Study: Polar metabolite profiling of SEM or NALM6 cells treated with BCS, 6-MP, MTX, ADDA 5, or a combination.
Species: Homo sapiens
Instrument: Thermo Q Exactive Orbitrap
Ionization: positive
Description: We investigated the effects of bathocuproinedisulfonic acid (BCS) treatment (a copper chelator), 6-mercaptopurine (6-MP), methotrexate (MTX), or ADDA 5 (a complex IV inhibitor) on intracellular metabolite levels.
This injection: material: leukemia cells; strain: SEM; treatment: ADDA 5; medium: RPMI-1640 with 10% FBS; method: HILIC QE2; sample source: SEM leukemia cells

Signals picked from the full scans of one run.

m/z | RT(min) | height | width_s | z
706.081 | 12.25 | 1.6e5 | 45 | -
320.061 | 12.32 | 7.9e5 | 15 | 1
384.076 | 12.32 | 6.3e5 | 38 | 1
401.103 | 12.32 | 1.9e5 | 17 | -
417.969 | 12.32 | 1.5e5 | 17 | -
176.995 | 12.32 | 1.4e5 | 15 | -
337.135 | 12.35 | 1.6e5 | 27 | -
389.032 | 12.35 | 1.3e5 | 21 | -
245.040 | 12.37 | 3.4e5 | 15 | -
305.061 | 12.37 | 2.1e5 | 12 | -
227.030 | 12.37 | 1.4e5 | 14 | -
297.056 | 12.40 | 1.3e5 | 18 | -
345.056 | 12.40 | 1.3e5 | 29 | -
256.030 | 12.40 | 1.3e5 | 14 | -
215.016 | 12.42 | 1.8e5 | 17 | -
356.082 | 12.42 | 1.4e5 | 20 | -
362.082 | 12.50 | 7.1e5 | 15 | 1
278.087 | 12.50 | 5.5e5 | 6 | -
231.097 | 12.50 | 4.5e5 | 8 | -
249.108 | 12.50 | 3.7e5 | 9 | -
606.084 | 12.50 | 1.9e5 | 14 | -
546.988 | 12.52 | 1.5e5 | 20 | -
396.076 | 12.52 | 1.5e5 | 38 | -
507.055 | 12.52 | 1.5e5 | 27 | -
483.991 | 12.55 | 1.4e6 | 18 | 1
505.959 | 12.57 | 7.9e5 | 18 | -
461.103 | 12.57 | 4.0e5 | 18 | 1
828.423 | 12.57 | 1.8e5 | 30 | -
406.097 | 12.57 | 1.5e5 | 15 | -
361.039 | 12.62 | 5.8e5 | 18 | 1
709.647 | 12.62 | 1.3e5 | 26 | -
710.220 | 12.65 | 2.6e5 | 57 | -
621.192 | 12.65 | 1.8e5 | 11 | -
621.443 | 12.65 | 1.6e5 | 64 | -
342.043 | 12.65 | 1.4e5 | 17 | -
266.050 | 12.65 | 1.3e5 | 15 | -
709.790 | 12.67 | 3.4e5 | 50 | -
383.021 | 12.67 | 2.8e5 | 18 | 1
710.363 | 12.67 | 1.9e5 | 38 | -
378.066 | 12.67 | 1.8e5 | 33 | -
271.006 | 12.67 | 1.5e5 | 14 | -
249.024 | 12.67 | 1.4e5 | 12 | -
710.076 | 12.70 | 4.0e5 | 39 | -
709.933 | 12.70 | 4.0e5 | 38 | -
335.071 | 12.70 | 2.2e5 | 14 | -
493.094 | 12.70 | 1.8e5 | 47 | -
993.505 | 12.70 | 1.7e5 | 35 | -
306.093 | 12.72 | 1.4e6 | 12 | 1
328.075 | 12.72 | 9.7e5 | 12 | 1
263.087 | 12.72 | 7.0e5 | 12 | 1
248.040 | 12.72 | 2.6e5 | 14 | -
189.160 | 12.72 | 1.4e5 | 17 | -
403.060 | 12.75 | 2.0e5 | 14 | -
392.082 | 12.75 | 1.8e5 | 18 | -
359.058 | 12.77 | 4.0e5 | 54 | -
827.921 | 12.77 | 1.8e5 | 24 | 3
369.249 | 12.77 | 1.3e5 | 27 | -
828.089 | 12.80 | 2.3e5 | 21 | -
398.092 | 12.80 | 1.7e5 | 69 | -
304.023 | 12.80 | 1.3e5 | 20 | -
993.907 | 12.80 | 1.3e5 | 53 | -
243.965 | 12.82 | 4.7e5 | 18 | -
333.092 | 12.85 | 8.8e5 | 12 | 1
407.042 | 12.85 | 6.2e5 | 15 | 1
402.087 | 12.85 | 5.4e5 | 33 | 1
424.101 | 12.85 | 4.0e5 | 12 | 1
480.098 | 12.85 | 4.0e5 | 20 | -
463.071 | 12.85 | 2.5e5 | 17 | 1
321.045 | 12.85 | 1.8e5 | 32 | -
485.053 | 12.87 | 2.6e5 | 17 | 1
334.076 | 12.95 | 5.8e5 | 15 | 1
116.071 | 13.00 | 4.0e5 | 23 | -
133.097 | 13.03 | 5.8e5 | 20 | -
406.058 | 13.03 | 4.0e5 | 57 | 1
621.317 | 13.08 | 1.7e5 | 67 | -
253.103 | 13.10 | 3.0e5 | 52 | -
162.961 | 13.15 | 1.5e5 | 29 | -
339.055 | 13.18 | 1.5e5 | 14 | -
523.998 | 13.23 | 1.4e6 | 17 | 1
545.965 | 13.23 | 5.4e5 | 20 | 1
586.993 | 13.23 | 3.0e5 | 18 | 1
563.977 | 13.25 | 2.2e5 | 20 | 1
171.029 | 13.25 | 2.1e5 | 18 | -
482.114 | 13.25 | 2.0e5 | 15 | -
405.009 | 13.25 | 1.6e5 | 15 | -
345.045 | 13.28 | 1.0e6 | 17 | 1
327.034 | 13.28 | 2.2e5 | 15 | -
380.082 | 13.31 | 6.1e5 | 15 | 1
317.050 | 13.31 | 2.4e5 | 17 | -
386.071 | 13.31 | 1.9e5 | 18 | -
407.020 | 13.31 | 1.5e5 | 18 | -
153.018 | 13.31 | 1.5e5 | 18 | -
401.011 | 13.33 | 3.8e5 | 18 | 1
358.076 | 13.33 | 1.4e5 | 17 | -
347.072 | 13.41 | 1.5e6 | 14 | 1
369.053 | 13.41 | 4.3e5 | 15 | 1
161.128 | 13.41 | 2.6e5 | 21 | -
144.102 | 13.43 | 1.8e5 | 23 | -
520.104 | 13.46 | 1.2e6 | 17 | 1
542.086 | 13.51 | 2.1e5 | 15 | 1
366.066 | 13.53 | 9.2e5 | 18 | 1
331.029 | 13.53 | 2.7e5 | 17 | 1
525.083 | 13.53 | 1.3e5 | 23 | -
371.021 | 13.56 | 6.0e5 | 17 | 1
393.003 | 13.56 | 1.5e5 | 18 | -
188.176 | 13.64 | 5.1e5 | 127 | -
621.151 | 13.79 | 2.2e5 | 26 | 1
474.085 | 13.94 | 2.2e5 | 52 | -
369.053 | 13.94 | 1.3e5 | 17 | -
347.071 | 13.97 | 6.4e5 | 14 | 1
388.022 | 13.97 | 2.1e5 | 15 | -
360.032 | 13.99 | 1.2e6 | 14 | 1
194.045 | 13.99 | 9.2e5 | 11 | 1
276.071 | 13.99 | 9.1e5 | 12 | 1
366.040 | 13.99 | 8.2e5 | 15 | 1
286.055 | 13.99 | 6.7e5 | 12 | 1
212.055 | 13.99 | 6.0e5 | 14 | 1
246.181 | 13.99 | 5.3e5 | 18 | 1
258.060 | 13.99 | 4.9e5 | 11 | 1
203.103 | 13.99 | 3.3e5 | 45 | 1
687.109 | 13.99 | 2.4e5 | 11 | 1
464.007 | 13.99 | 2.1e5 | 17 | 1
441.134 | 13.99 | 1.7e5 | 14 | -
166.050 | 13.99 | 1.4e5 | 12 | -
385.072 | 14.02 | 1.7e5 | 14 | -
240.050 | 14.02 | 1.7e5 | 12 | -
155.127 | 14.05 | 1.6e6 | 6 | -
403.047 | 14.15 | 1.4e5 | 20 | -
130.086 | 14.17 | 1.0e6 | 22 | 1
147.113 | 14.17 | 9.1e5 | 20 | 1
101.071 | 14.17 | 8.9e5 | 57 | -
154.124 | 14.20 | 1.4e5 | 20 | -
177.109 | 14.28 | 1.6e5 | 20 | -
507.055 | 14.28 | 1.5e5 | 20 | 1
199.091 | 14.28 | 1.4e5 | 20 | -
70.065 | 14.53 | 1.4e5 | 8 | -
366.066 | 14.58 | 2.2e5 | 21 | 1
371.021 | 14.58 | 1.6e5 | 20 | -
175.112 | 14.66 | 4.6e5 | 24 | -
101.071 | 14.69 | 8.3e5 | 15 | 1
130.098 | 14.69 | 7.4e5 | 24 | -
175.125 | 14.69 | 3.1e5 | 18 | -
176.116 | 14.71 | 8.3e5 | 24 | 1
175.111 | 14.71 | 4.2e5 | 15 | -
158.092 | 14.74 | 1.1e6 | 26 | 1
197.101 | 14.74 | 9.3e5 | 23 | 1
219.083 | 14.74 | 4.8e5 | 21 | 1
207.109 | 14.74 | 3.5e5 | 21 | -
116.071 | 14.74 | 2.8e5 | 29 | -
185.119 | 14.74 | 1.5e5 | 24 | -
184.124 | 14.76 | 7.8e5 | 26 | -
175.127 | 14.76 | 3.5e5 | 26 | -
184.130 | 14.76 | 3.2e5 | 24 | -
138.105 | 14.76 | 2.6e5 | 23 | -
229.091 | 14.76 | 1.9e5 | 20 | -
175.129 | 14.76 | 1.5e5 | 26 | -
179.090 | 14.76 | 1.4e5 | 24 | -
70.065 | 14.79 | 2.7e5 | 24 | -
185.120 | 14.79 | 1.6e5 | 20 | -
167.104 | 14.81 | 2.8e5 | 26 | -
521.064 | 14.94 | 4.8e5 | 18 | 1
543.047 | 14.94 | 1.7e5 | 18 | 1
74.096 | 15.38 | 1.3e6 | 545 | -
128.954 | 15.40 | 7.4e5 | 66 | -
88.076 | 15.53 | 7.6e5 | 308 | -
218.186 | 15.66 | 1.6e5 | 130 | -
102.055 | 15.71 | 5.5e5 | 240 | -
430.000 | 15.87 | 2.5e5 | 22 | 1
434.955 | 15.89 | 2.5e5 | 20 | 1
456.937 | 15.92 | 4.2e5 | 22 | 1
206.114 | 16.33 | 1.9e5 | 34 | -
236.124 | 16.36 | 3.5e5 | 33 | 1
149.023 | 16.38 | 1.0e6 | 73 | -
276.195 | 16.44 | 1.0e6 | 524 | 1
339.264 | 16.44 | 1.5e5 | 132 | 1
798.997 | 16.54 | 1.5e5 | 30 | -
161.096 | 16.54 | 1.4e5 | 486 | -
128.953 | 16.67 | 1.0e6 | 79 | -
146.165 | 16.93 | 1.1e6 | 118 | -
128.954 | 17.01 | 1.1e6 | 17 | -
177.087 | 17.03 | 1.7e5 | 36 | -
149.023 | 17.14 | 1.0e6 | 12 | -
128.953 | 17.16 | 1.2e6 | 11 | -
164.103 | 17.34 | 3.4e5 | 54 | 1
143.040 | 17.45 | 1.6e5 | 224 | -
163.071 | 17.47 | 1.6e6 | 33 | 1
142.939 | 17.70 | 1.9e5 | 212 | -
135.076 | 17.86 | 2.4e5 | 31 | -
135.102 | 18.01 | 7.7e5 | 215 | -
374.903 | 18.01 | 1.5e5 | 124 | -
296.925 | 18.09 | 1.6e5 | 84 | -
164.921 | 18.22 | 6.8e5 | 137 | -
186.944 | 18.22 | 4.3e5 | 51 | 1
144.927 | 18.22 | 3.5e5 | 59 | -
164.930 | 18.22 | 1.7e5 | 82 | -
204.913 | 18.25 | 2.7e5 | 36 | -
270.884 | 18.25 | 1.9e5 | 14 | -
186.912 | 18.25 | 1.3e5 | 31 | -
292.908 | 18.27 | 2.7e5 | 14 | 1
226.936 | 18.27 | 2.5e5 | 28 | 1
